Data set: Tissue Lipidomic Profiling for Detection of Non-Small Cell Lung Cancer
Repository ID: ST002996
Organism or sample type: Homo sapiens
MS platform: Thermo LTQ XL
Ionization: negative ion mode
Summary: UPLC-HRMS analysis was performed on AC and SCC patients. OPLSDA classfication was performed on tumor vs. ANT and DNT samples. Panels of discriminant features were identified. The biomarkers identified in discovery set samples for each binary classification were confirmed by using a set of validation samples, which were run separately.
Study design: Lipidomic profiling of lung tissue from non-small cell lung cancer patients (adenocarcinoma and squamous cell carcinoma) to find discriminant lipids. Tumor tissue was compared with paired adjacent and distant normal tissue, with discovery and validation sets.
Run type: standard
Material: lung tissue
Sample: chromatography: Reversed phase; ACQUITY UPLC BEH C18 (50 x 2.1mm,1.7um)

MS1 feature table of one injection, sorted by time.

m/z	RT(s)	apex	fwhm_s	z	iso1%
100.9320	16	1.4e4	13	-	-
184.8884	16	1.3e4	13	-	-
116.9193	18	2.2e4	15	-	-
188.8864	18	1.4e4	13	-	-
187.8875	18	1.3e4	15	-	-
178.0133	18	1.3e4	26	-	-
190.8871	22	1.5e4	15	-	-
252.0158	22	1.5e4	17	-	-
156.0652	27	1.6e4	20	-	-
114.0180	27	1.6e4	18	-	-
119.0333	30	2.0e4	10	-	-
139.9974	30	1.6e4	25	-	-
208.0612	30	1.5e4	29	-	-
204.9878	30	1.3e4	30	-	-
149.0342	32	2.1e4	14	-	-
166.0495	32	2.1e4	25	-	-
253.1437	32	1.4e4	14	-	-
221.1536	34	2.0e4	60	-	-
200.0561	34	1.6e4	12	-	-
459.2018	36	2.2e4	10	-	-
179.0340	36	2.0e4	54	-	-
210.0764	36	1.9e4	10	-	-
193.0502	36	1.8e4	75	-	-
291.1628	36	1.8e4	8	-	-
165.0292	36	1.4e4	28	-	-
186.0045	38	2.0e4	189	-	-
172.0139	38	1.8e4	128	-	-
149.0453	38	1.4e4	21	-	-
131.0350	40	2.4e4	36	-	-
497.0338	40	2.4e4	8	-	-
194.0458	40	2.4e4	44	-	-
164.0452	40	2.3e4	48	-	-
226.0360	40	2.1e4	148	-	-
378.9177	40	2.0e4	23	-	-
125.8716	40	1.8e4	17	-	-
241.1435	40	1.7e4	14	-	-
788.5438	40	1.7e4	44	-	-
308.0982	40	1.6e4	30	-	-
157.8615	40	1.5e4	15	-	-
178.0245	40	1.3e4	37	-	-
215.8674	42	2.0e4	36	-	-
172.9399	42	2.0e4	23	-	-
201.0406	42	1.7e4	38	-	-
146.9219	42	1.6e4	93	-	-
124.0388	42	1.6e4	58	-	-
384.9346	42	1.5e4	27	-	-
161.8408	42	1.4e4	8	-	-
179.0197	42	1.3e4	15	-	-
127.0384	44	2.3e4	52	-	-
275.8234	44	2.1e4	17	-	-
157.8706	44	2.0e4	36	-	-
316.9473	44	1.7e4	15	-	-
124.0024	44	1.6e4	46	-	-
252.0157	44	1.6e4	23	-	-
304.9134	44	1.4e4	10	-	-
166.9065	44	1.4e4	55	-	-
247.1696	46	1.7e4	13	-	-
221.8413	46	1.6e4	26	-	-
207.1015	46	1.4e4	52	-	-
194.0194	48	2.4e4	50	-	-
295.9653	48	2.1e4	51	-	-
259.8153	48	1.9e4	12	-	-
187.8597	48	1.9e4	12	-	-
171.8297	48	1.7e4	24	-	-
223.0362	48	1.6e4	44	-	-
192.0038	48	1.6e4	63	-	-
209.0093	50	2.3e4	34	-	-
184.9491	50	1.9e4	30	-	-
157.0393	50	1.5e4	24	-	-
163.0216	52	2.0e4	38	-	-
218.9698	52	1.8e4	92	-	-
188.8864	52	1.7e4	47	-	-
195.0658	52	1.6e4	10	-	-
214.1438	52	1.4e4	72	-	-
409.1443	52	1.3e4	44	-	-
175.8270	53	2.1e4	44	-	-
217.0256	53	1.9e4	83	-	-
263.1646	53	1.4e4	26	-	-
139.9974	53	1.2e4	18	-	-
199.8487	55	2.2e4	49	-	-
314.8328	55	2.0e4	55	-	-
212.8807	55	1.9e4	51	-	-
284.2224	55	1.8e4	8	-	-
260.9826	55	1.6e4	51	-	-
178.8575	55	1.4e4	26	-	-
241.1436	55	1.4e4	18	-	-
219.9829	55	1.2e4	16	-	-
381.2309	57	2.3e4	10	-	-
108.0187	57	2.2e4	32	-	-
141.0906	57	1.6e4	23	-	-
212.8483	57	1.6e4	22	-	-
219.0145	59	1.9e4	85	-	-
167.0085	59	1.8e4	94	-	-
582.5095	59	1.5e4	45	-	-
140.8665	59	1.5e4	36	-	-
204.0290	59	1.3e4	23	-	-
223.0099	61	1.9e4	100	-	-
114.0180	61	1.6e4	59	-	-
230.0197	61	1.1e4	12	-	-
257.9585	64	2.2e4	16	-	-
222.0269	64	2.1e4	28	-	-
222.8771	64	1.7e4	35	-	-
254.0311	64	1.7e4	52	-	-
161.8926	64	1.5e4	22	-	-
175.9582	66	1.8e4	92	-	-
289.0549	66	1.4e4	20	-	-
200.0561	66	1.2e4	22	-	-
180.8609	68	2.1e4	29	-	-
126.0293	68	1.6e4	24	-	-
151.0247	68	1.3e4	16	-	-
308.9337	68	1.3e4	25	-	-
264.7658	70	2.3e4	45	-	-
119.0001	70	1.4e4	27	-	-
392.9293	70	1.3e4	28	-	-
223.0965	70	1.3e4	26	-	-
190.8871	72	2.4e4	52	-	-
160.8913	72	2.2e4	47	-	-
258.9584	72	2.1e4	59	-	-
240.0154	72	1.8e4	88	-	-
138.8677	72	1.7e4	27	-	-
161.0230	72	1.2e4	14	-	-
136.0024	74	1.6e4	85	-	-
133.0028	74	1.3e4	19	-	-
188.0996	74	1.3e4	47	-	-
259.0215	74	1.3e4	18	-	-
197.9576	74	1.1e4	42	-	-
187.8875	76	1.6e4	49	-	-
179.0197	76	1.6e4	66	-	-
137.0384	76	1.4e4	35	-	-
158.8916	76	1.4e4	27	-	-
226.8919	78	2.0e4	59	-	-
164.8940	78	1.8e4	42	-	-
135.0548	78	1.4e4	27	-	-
139.9974	78	1.3e4	10	-	-
440.9110	78	1.2e4	18	-	-
180.9806	80	2.1e4	90	-	-
546.0766	80	1.6e4	10	-	-
156.0652	80	1.3e4	33	-	-
150.0294	82	1.5e4	69	-	-
166.0496	82	1.4e4	29	-	-
298.9424	82	1.3e4	18	-	-
180.0035	84	2.2e4	43	-	-
271.1908	84	1.3e4	16	-	-
328.9757	86	1.4e4	50	-	-
637.0503	88	1.9e4	19	-	-
142.0032	88	1.7e4	104	-	-
199.0249	88	1.6e4	66	-	-
175.0136	88	1.5e4	79	-	-
182.9872	88	1.2e4	27	-	-
309.2066	88	1.1e4	8	-	-
209.0456	90	2.0e4	23	-	-
163.9975	90	1.4e4	15	-	-
249.1488	92	1.7e4	39	-	-
112.9808	92	1.4e4	13	-	-
166.0397	92	1.3e4	25	-	-
252.0882	92	1.3e4	13	-	-
241.1437	92	1.2e4	13	-	-
170.0710	92	1.2e4	13	-	-
295.0640	92	1.1e4	15	-	-
230.0197	92	1.1e4	23	-	-
112.9800	95	2.1e4	33	-	-
407.1680	95	2.0e4	8	-	-
195.1014	95	1.6e4	19	-	-
163.0216	95	1.6e4	114	-	-
240.9994	95	1.5e4	17	-	-
149.9868	95	1.5e4	92	-	-
221.0814	97	1.6e4	19	-	-
161.0230	97	1.5e4	15	-	-
263.1647	97	1.4e4	19	-	-
396.8901	97	1.4e4	8	-	-
325.2165	97	1.4e4	12	-	-
316.7385	99	2.2e4	59	-	-
456.1313	99	1.9e4	12	-	-
200.0562	99	1.7e4	17	-	-
338.1969	99	1.6e4	25	-	-
191.0339	99	1.3e4	23	-	-
114.9882	99	1.1e4	10	-	-
112.9880	101	1.9e4	84	-	-
110.0231	101	1.9e4	132	-	-
201.0760	101	1.8e4	47	-	-
177.0908	101	1.8e4	56	-	-
316.9473	101	1.7e4	33	-	-
147.0297	101	1.6e4	27	-	-
126.0293	101	1.5e4	122	-	-
186.0660	101	1.5e4	33	-	-
135.0548	101	1.4e4	19	-	-
193.0502	101	1.4e4	39	-	-
221.1172	101	1.4e4	38	-	-
178.0133	101	1.2e4	45	-	-
259.0217	101	1.2e4	19	-	-
648.9134	101	1.1e4	8	-	-
138.0544	101	1.0e4	21	-	-
178.0245	101	1.0e4	19	-	-
267.1960	101	1.0e4	13	-	-
250.0442	101	9.7e3	12	-	-
162.0659	103	1.4e4	64	-	-
165.0544	103	1.3e4	50	-	-
700.9077	103	1.3e4	15	-	-
213.0406	103	1.2e4	15	-	-
283.1908	107	2.2e4	82	-	-
194.0810	107	1.3e4	33	-	-
205.0243	107	1.2e4	13	-	-
151.0498	107	1.2e4	21	-	-
222.0770	107	1.1e4	15	-	-
295.9653	109	2.1e4	94	-	-
219.8444	109	1.8e4	30	-	-
225.1123	109	1.8e4	98	-	-
294.9486	109	1.8e4	23	-	-
215.8674	109	1.4e4	43	-	-
168.0038	109	1.4e4	27	-	-
257.8184	109	1.3e4	27	-	-
119.0001	111	1.5e4	29	-	-
201.0406	113	1.6e4	36	-	-
184.0503	113	1.5e4	17	-	-
211.0610	113	1.3e4	27	-	-
188.8864	113	1.3e4	28	-	-
222.0270	113	1.1e4	34	-	-
493.2414	113	1.0e4	27	-	-
184.8884	116	1.7e4	13	-	-
184.9491	116	1.6e4	31	-	-
187.8875	116	1.6e4	31	-	-
222.8771	116	1.4e4	27	-	-
260.9825	116	1.3e4	13	-	-
266.9513	118	1.9e4	76	-	-
216.0042	118	1.4e4	20	-	-
356.9194	118	1.2e4	26	-	-
209.0455	120	1.8e4	53	-	-
383.3161	120	1.4e4	56	-	-
403.2636	121	1.3e4	11	-	-
207.0036	121	1.1e4	21	-	-
111.0435	121	9.8e3	13	-	-
147.0549	122	1.6e4	39	-	-
124.0388	122	1.4e4	38	-	-
446.9051	122	1.4e4	54	-	-
138.8679	124	2.0e4	88	-	-
199.8488	124	1.5e4	23	-	-
176.0340	124	1.3e4	33	-	-
178.9924	124	1.2e4	6	-	-
197.9575	124	1.0e4	9	-	-
154.0495	125	2.0e4	68	-	-
517.1712	125	1.5e4	9	-	-
147.0297	125	1.5e4	9	-	-
440.9108	125	1.4e4	17	-	-
280.9823	125	1.3e4	10	-	-
127.0384	126	2.3e4	87	-	-
180.0039	126	2.3e4	150	-	-
164.8348	126	1.9e4	21	-	-
215.0915	126	1.9e4	89	-	-
257.1751	126	1.8e4	153	-	-
206.0196	126	1.8e4	96	-	-
223.0966	126	1.7e4	8	-	-
135.0549	126	1.7e4	37	-	-
469.9852	126	1.7e4	37	-	-
200.0564	126	1.6e4	14	-	-
156.0652	126	1.6e4	43	-	-
396.8904	126	1.6e4	24	-	-
125.9948	126	1.3e4	32	-	-
241.1074	126	1.2e4	11	-	-
177.0292	127	1.7e4	100	-	-
172.9400	127	1.2e4	16	-	-
186.0660	127	1.2e4	10	-	-
180.0067	128	1.7e4	13	-	-
169.8327	128	1.7e4	34	-	-
257.9586	128	1.5e4	12	-	-
157.0393	129	1.5e4	39	-	-
249.1489	129	1.4e4	24	-	-
153.0542	131	1.7e4	55	-	-
149.9817	131	1.4e4	41	-	-
195.8097	131	1.4e4	12	-	-
252.0883	131	1.2e4	25	-	-
175.9582	132	1.4e4	10	-	-
178.0245	132	1.4e4	25	-	-
208.0614	132	1.3e4	19	-	-
221.1172	132	1.2e4	13	-	-
236.0280	132	1.2e4	8	-	-
582.5099	132	1.1e4	10	-	-
177.0544	133	1.0e4	6	-	-
164.0452	134	1.8e4	138	-	-
205.0245	135	1.0e4	10	-	-
200.1280	135	9.9e3	12	-	-
257.2116	135	9.7e3	12	-	-
423.3264	137	1.7e4	37	-	-
506.3350	137	1.6e4	10	-	-
226.8920	137	1.5e4	38	-	-
119.0001	137	1.5e4	19	-	-
138.0545	137	1.4e4	10	-	-
166.0496	137	1.4e4	19	-	-
484.1623	137	1.3e4	10	-	-
289.0548	137	1.1e4	12	-	-
482.1652	138	2.2e4	27	-	-
201.0759	138	2.0e4	37	-	-
135.0436	138	1.8e4	221	-	-
535.1808	138	1.6e4	10	-	-
166.0397	138	1.6e4	17	-	-
147.0297	138	1.6e4	6	-	-
163.9976	138	1.6e4	43	-	-
227.0918	138	1.2e4	21	-	-
133.0028	138	1.2e4	12	-	-
273.1339	138	1.1e4	10	-	-
338.1970	139	1.9e4	24	-	-
342.0525	139	1.9e4	12	-	-
263.1646	139	1.8e4	23	-	-
325.2169	139	1.4e4	14	-	-
199.0250	140	2.0e4	32	-	-
186.0659	140	1.9e4	18	-	-
174.0296	140	1.6e4	69	-	-
232.9874	140	1.6e4	95	-	-
198.0400	140	1.5e4	52	-	-
136.8902	140	1.3e4	11	-	-
115.0285	140	1.1e4	5	-	-
195.0035	140	1.0e4	11	-	-
184.0503	141	1.9e4	82	-	-
112.9799	141	1.9e4	113	-	-
648.9136	141	1.7e4	31	-	-
165.0544	141	1.3e4	15	-	-
233.1022	141	1.2e4	12	-	-
161.0231	141	1.1e4	6	-	-
141.0906	143	2.0e4	67	-	-
161.0343	143	1.8e4	140	-	-
243.0151	143	1.7e4	17	-	-
201.0406	143	1.5e4	16	-	-
157.8706	143	1.5e4	35	-	-
139.9974	143	1.5e4	36	-	-
146.9219	143	1.4e4	24	-	-
168.0554	143	1.4e4	43	-	-
176.0340	143	1.2e4	10	-	-
259.1180	143	1.2e4	11	-	-
255.8432	144	1.4e4	21	-	-
260.9826	144	1.4e4	24	-	-
204.9924	144	1.3e4	9	-	-
165.0292	144	1.2e4	17	-	-
316.8309	144	9.8e3	6	-	-
150.0294	145	1.9e4	45	-	-
138.0545	145	1.6e4	36	-	-
403.2636	145	1.5e4	20	-	-
366.9396	145	1.5e4	17	-	-
381.2794	145	1.5e4	13	-	-
700.9076	146	1.6e4	17	-	-
273.0599	146	1.3e4	7	-	-
209.0813	146	1.3e4	17	-	-
211.1329	147	1.7e4	54	-	-
132.9219	147	1.3e4	25	-	-
219.0512	147	1.2e4	11	-	-
392.9295	147	1.0e4	13	-	-
138.0291	149	1.2e4	19	-	-
225.1486	149	1.2e4	9	-	-
112.9880	150	1.7e4	8	-	-
221.0812	150	1.5e4	43	-	-
440.9108	150	1.4e4	37	-	-
213.0761	150	1.3e4	13	-	-
271.1910	150	1.2e4	31	-	-
114.0180	150	1.2e4	27	-	-
193.0351	150	1.0e4	11	-	-
223.7972	151	1.7e4	41	-	-
114.9882	151	1.5e4	54	-	-
328.9757	151	1.4e4	6	-	-
254.9387	151	1.2e4	13	-	-
250.0440	151	1.2e4	15	-	-
318.7366	151	1.0e4	8	-	-
180.8605	152	1.8e4	9	-	-
175.9581	152	1.7e4	30	-	-
214.1438	152	1.4e4	57	-	-
240.9995	153	1.7e4	52	-	-
215.0915	153	1.4e4	29	-	-
154.0495	153	1.4e4	24	-	-
166.0496	153	1.2e4	11	-	-
200.0563	153	1.2e4	11	-	-
223.0362	153	1.1e4	8	-	-
124.0024	155	2.3e4	61	-	-
143.0342	155	2.3e4	14	-	-
210.0407	155	1.1e4	20	-	-
184.8885	156	1.4e4	10	-	-
222.0271	157	1.5e4	13	-	-
471.9823	157	1.3e4	21	-	-
175.8270	157	1.3e4	12	-	-
207.0035	157	1.2e4	6	-	-
243.0152	158	1.3e4	6	-	-
241.1800	158	9.4e3	12	-	-
143.0346	159	2.4e4	14	-	-
493.2412	159	1.7e4	18	-	-
219.0145	159	1.3e4	13	-	-
232.9873	159	1.2e4	13	-	-
168.0038	159	1.1e4	17	-	-
574.3222	161	1.4e4	36	-	-
328.9757	161	1.3e4	6	-	-
158.8916	161	1.1e4	19	-	-
236.0279	162	1.7e4	10	-	-
215.8674	162	1.7e4	18	-	-
289.0548	162	1.5e4	19	-	-
255.8215	162	1.4e4	25	-	-
216.0043	162	1.1e4	20	-	-
199.1327	162	8.9e3	6	-	-
257.9586	163	2.0e4	23	-	-
191.0199	163	1.7e4	45	-	-
197.8068	163	1.5e4	23	-	-
308.9338	163	1.5e4	14	-	-
188.8863	164	1.9e4	29	-	-
108.0187	164	1.8e4	164	-	-
383.3161	164	1.4e4	48	-	-
334.9393	164	1.2e4	10	-	-
